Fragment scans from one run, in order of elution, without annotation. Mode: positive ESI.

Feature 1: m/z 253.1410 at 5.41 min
No. & mass/charge & Int. \\
1 & 164.016 & 5 \\
2 & 177.024 & 13 \\
3 & 210.005 & 100 \\

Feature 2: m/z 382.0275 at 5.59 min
No. & mass/charge & Int. \\
1 & 116.069 & 4 \\
2 & 199.025 & 31 \\
3 & 227.020 & 23 \\
4 & 261.008 & 100 \\

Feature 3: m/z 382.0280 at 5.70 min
No. & mass/charge & Int. \\
1 & 171.030 & 5 \\
2 & 199.025 & 41 \\
3 & 227.019 & 22 \\
4 & 261.007 & 100 \\

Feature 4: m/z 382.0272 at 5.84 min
No. & mass/charge & Int. \\
1 & 123.026 & 3 \\
2 & 138.050 & 2 \\
3 & 171.030 & 6 \\
4 & 184.002 & 3 \\
5 & 199.025 & 43 \\
6 & 211.997 & 27 \\
7 & 227.020 & 26 \\
8 & 230.960 & 3 \\
9 & 245.984 & 18 \\
10 & 261.008 & 100 \\

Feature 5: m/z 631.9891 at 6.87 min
No. & mass/charge & Int. \\
1 & 261.008 & 17 \\
2 & 289.001 & 7 \\
3 & 323.980 & 20 \\
4 & 326.231 & 11 \\
5 & 328.995 & 100 \\
6 & 478.989 & 9 \\
7 & 479.988 & 4 \\

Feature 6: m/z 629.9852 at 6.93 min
No. & mass/charge & Int. \\
1 & 261.008 & 24 \\
2 & 323.980 & 100 \\
3 & 328.995 & 78 \\
4 & 330.993 & 7 \\
5 & 478.990 & 4 \\

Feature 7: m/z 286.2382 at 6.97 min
No. & mass/charge & Int. \\
1 & 123.027 & 5 \\
2 & 138.050 & 4 \\
3 & 184.002 & 9 \\
4 & 199.025 & 25 \\
5 & 227.020 & 14 \\
6 & 261.008 & 100 \\

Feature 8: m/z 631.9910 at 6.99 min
No. & mass/charge & Int. \\
1 & 261.007 & 22 \\
2 & 289.001 & 8 \\
3 & 323.980 & 12 \\
4 & 328.995 & 100 \\
5 & 478.990 & 8 \\
6 & 479.989 & 5 \\

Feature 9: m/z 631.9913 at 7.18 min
No. & mass/charge & Int. \\
1 & 261.008 & 20 \\
2 & 289.003 & 9 \\
3 & 323.980 & 17 \\
4 & 325.199 & 5 \\
5 & 328.996 & 100 \\

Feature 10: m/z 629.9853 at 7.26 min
No. & mass/charge & Int. \\
1 & 261.008 & 27 \\
2 & 323.980 & 100 \\
3 & 328.996 & 53 \\
4 & 478.989 & 5 \\

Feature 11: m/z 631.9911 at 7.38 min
No. & mass/charge & Int. \\
1 & 261.008 & 22 \\
2 & 289.003 & 8 \\
3 & 325.200 & 15 \\
4 & 328.995 & 100 \\
5 & 478.990 & 9 \\
6 & 479.990 & 5 \\

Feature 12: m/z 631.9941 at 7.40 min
No. & mass/charge & Int. \\
1 & 261.009 & 20 \\
2 & 289.002 & 8 \\
3 & 307.014 & 5 \\
4 & 325.200 & 15 \\
5 & 328.996 & 100 \\
6 & 478.988 & 7 \\
7 & 479.988 & 4 \\

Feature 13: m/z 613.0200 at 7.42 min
No. & mass/charge & Int. \\
1 & 199.025 & 9 \\
2 & 227.020 & 12 \\
3 & 261.008 & 100 \\
4 & 289.003 & 50 \\
5 & 307.013 & 7 \\
6 & 412.324 & 2 \\

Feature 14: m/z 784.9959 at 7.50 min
No. & mass/charge & Int. \\
1 & 259.009 & 4 \\
2 & 261.008 & 100 \\
3 & 289.002 & 51 \\
4 & 290.004 & 8 \\
5 & 301.984 & 5 \\
6 & 307.012 & 6 \\
7 & 310.991 & 5 \\
8 & 325.987 & 10 \\
9 & 334.992 & 6 \\
10 & 344.961 & 3 \\
11 & 358.940 & 3 \\
12 & 380.984 & 2 \\
13 & 478.988 & 76 \\
14 & 479.988 & 35 \\
15 & 614.943 & 11 \\
16 & 631.991 & 21 \\
17 & 632.988 & 20 \\
18 & 650.967 & 5 \\

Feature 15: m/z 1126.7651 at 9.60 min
No. & mass/charge & Int. \\
1 & 376.260 & 100 \\
2 & 377.263 & 23 \\
3 & 394.271 & 3 \\
4 & 751.509 & 17 \\

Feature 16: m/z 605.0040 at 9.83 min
No. & mass/charge & Int. \\
1 & 269.000 & 11 \\
2 & 296.995 & 21 \\
3 & 315.006 & 100 \\

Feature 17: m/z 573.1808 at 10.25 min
No. & mass/charge & Int. \\
1 & 91.054 & 22 \\
2 & 119.086 & 100 \\
3 & 260.996 & 5 \\
4 & 377.057 & 13 \\
5 & 573.179 & 33 \\

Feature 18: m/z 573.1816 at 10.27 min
No. & mass/charge & Int. \\
1 & 119.086 & 100 \\
2 & 260.993 & 4 \\
3 & 377.056 & 14 \\
4 & 573.181 & 36 \\

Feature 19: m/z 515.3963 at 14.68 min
No. & mass/charge & Int. \\
1 & 71.085 & 4 \\
2 & 85.101 & 8 \\
3 & 112.028 & 41 \\
4 & 121.033 & 4 \\
5 & 131.001 & 17 \\
6 & 231.143 & 56 \\
7 & 240.149 & 7 \\
8 & 295.196 & 22 \\
9 & 313.206 & 17 \\
10 & 350.258 & 100 \\
11 & 387.241 & 23 \\
12 & 515.395 & 38 \\

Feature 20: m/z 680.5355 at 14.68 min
No. & mass/charge & Int. \\
1 & 231.143 & 8 \\
2 & 350.258 & 47 \\
3 & 353.266 & 100 \\
4 & 515.396 & 21 \\

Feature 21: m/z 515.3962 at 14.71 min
No. & mass/charge & Int. \\
1 & 71.085 & 3 \\
2 & 85.101 & 7 \\
3 & 112.028 & 34 \\
4 & 121.033 & 3 \\
5 & 131.001 & 18 \\
6 & 223.049 & 29 \\
7 & 231.143 & 55 \\
8 & 240.148 & 7 \\
9 & 295.195 & 23 \\
10 & 313.206 & 17 \\
11 & 331.216 & 10 \\
12 & 350.258 & 100 \\
13 & 352.256 & 2 \\
14 & 387.242 & 22 \\
15 & 515.395 & 38 \\

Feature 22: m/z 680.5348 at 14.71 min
No. & mass/charge & Int. \\
1 & 231.143 & 9 \\
2 & 350.258 & 57 \\
3 & 353.266 & 100 \\
4 & 354.270 & 15 \\
5 & 387.243 & 2 \\
6 & 515.396 & 23 \\

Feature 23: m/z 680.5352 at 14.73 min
No. & mass/charge & Int. \\
1 & 231.143 & 10 \\
2 & 350.258 & 56 \\
3 & 353.266 & 100 \\
4 & 387.241 & 2 \\
5 & 515.396 & 22 \\

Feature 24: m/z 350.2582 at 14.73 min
No. & mass/charge & Int. \\
1 & 71.085 & 10 \\
2 & 95.085 & 13 \\
3 & 112.028 & 47 \\
4 & 131.001 & 89 \\
5 & 149.012 & 26 \\
6 & 295.194 & 71 \\
7 & 313.206 & 52 \\
8 & 350.258 & 100 \\

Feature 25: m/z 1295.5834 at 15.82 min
No. & mass/charge & Int. \\
1 & 637.306 & 8 \\
2 & 659.287 & 100 \\
3 & 660.292 & 34 \\
4 & 977.934 & 13 \\
5 & 1293.086 & 9 \\
6 & 1295.583 & 53 \\

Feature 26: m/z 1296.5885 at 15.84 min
No. & mass/charge & Int. \\
1 & 637.306 & 6 \\
2 & 659.288 & 100 \\
3 & 660.291 & 37 \\
4 & 974.949 & 3 \\
5 & 977.938 & 16 \\
6 & 1293.588 & 7 \\
7 & 1296.589 & 48 \\

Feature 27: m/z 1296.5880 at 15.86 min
No. & mass/charge & Int. \\
1 & 637.306 & 5 \\
2 & 659.286 & 100 \\
3 & 660.291 & 37 \\
4 & 977.937 & 25 \\
5 & 1293.603 & 5 \\
6 & 1296.586 & 49 \\

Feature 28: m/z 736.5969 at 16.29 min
No. & mass/charge & Int. \\
1 & 245.158 & 4 \\
2 & 378.290 & 34 \\
3 & 381.298 & 100 \\
4 & 557.442 & 14 \\

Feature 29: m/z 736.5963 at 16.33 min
No. & mass/charge & Int. \\
1 & 245.159 & 4 \\
2 & 378.289 & 40 \\
3 & 381.297 & 100 \\
4 & 557.442 & 17 \\

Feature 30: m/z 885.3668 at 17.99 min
No. & mass/charge & Int. \\
1 & 91.054 & 17 \\
2 & 119.085 & 100 \\
3 & 337.023 & 3 \\
4 & 377.055 & 10 \\
5 & 455.101 & 5 \\
6 & 495.133 & 5 \\
7 & 571.164 & 3 \\
8 & 649.212 & 5 \\
9 & 689.242 & 8 \\
10 & 767.290 & 5 \\
11 & 807.321 & 4 \\
12 & 885.366 & 63 \\

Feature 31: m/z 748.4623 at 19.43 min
No. & mass/charge & Int. \\
1 & 119.085 & 100 \\
2 & 133.065 & 5 \\
3 & 731.437 & 20 \\

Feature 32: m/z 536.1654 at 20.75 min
No. & mass/charge & Int. \\
1 & 147.066 & 47 \\
2 & 149.045 & 41 \\
3 & 167.056 & 7 \\
4 & 221.084 & 12 \\
5 & 225.044 & 8 \\
6 & 239.096 & 6 \\
7 & 265.020 & 6 \\
8 & 281.051 & 100 \\
9 & 299.062 & 73 \\
10 & 326.966 & 16 \\
11 & 341.019 & 7 \\
12 & 344.977 & 11 \\
13 & 415.037 & 10 \\
14 & 503.107 & 29 \\
15 & 519.138 & 17 \\
16 & 536.165 & 17 \\

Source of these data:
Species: Burkholderia cenocepacia
Instrument: impact II
Strain: J2315
Medium: SCFM2
Time: 24 h
Extract: C18 solid-phase extraction
Treatment: vehicle (DMSO)
Study: Burkholderia trimethoprim SCFM2vsLB
Keywords: Burkholderia cenocepacia, artificial CF sputum media, trimethoprim
Repository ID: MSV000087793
